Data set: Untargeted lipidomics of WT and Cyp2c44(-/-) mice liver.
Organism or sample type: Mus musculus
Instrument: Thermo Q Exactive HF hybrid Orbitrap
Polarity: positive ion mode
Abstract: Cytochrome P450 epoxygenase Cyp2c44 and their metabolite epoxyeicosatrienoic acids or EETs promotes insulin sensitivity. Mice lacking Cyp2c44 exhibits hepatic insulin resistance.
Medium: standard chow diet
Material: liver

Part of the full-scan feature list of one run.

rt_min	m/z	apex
7.27	272.1492	1.2e6
7.27	346.2222	1.2e6
7.27	237.0830	1.2e6
7.27	512.3945	1.2e6
7.27	447.2867	1.1e6
7.27	402.2480	1.1e6
7.27	364.2329	1.1e6
7.27	580.5296	1.0e6
7.27	306.1911	1.0e6
7.27	512.5011	9.8e5
7.27	409.4037	9.4e5
7.28	202.2162	7.8e6
7.28	440.4457	4.0e6
7.28	526.4098	2.8e6
7.28	498.4512	2.5e6
7.28	712.4708	2.0e6
7.28	552.5340	1.6e6
7.28	288.1805	1.5e6
7.28	423.4195	1.3e6
7.28	316.1754	1.2e6
7.28	320.2067	1.1e6
7.28	302.1963	1.1e6
7.28	260.1493	1.1e6
7.28	397.3464	1.0e6
7.28	255.1590	9.5e5
7.28	491.4451	9.3e5
7.30	396.3106	7.5e6
7.30	790.5241	3.4e6
7.30	300.2718	2.1e6
7.30	295.2632	1.5e6
7.32	522.4872	3.2e6
7.32	626.5725	1.8e6
7.32	844.5453	1.3e6
7.32	925.5218	1.3e6
7.33	900.5953	1.8e6
7.33	654.5310	1.7e6
7.33	444.3679	1.6e6
7.33	850.5269	1.2e6
7.35	510.4872	6.9e6
7.35	564.4385	4.1e6
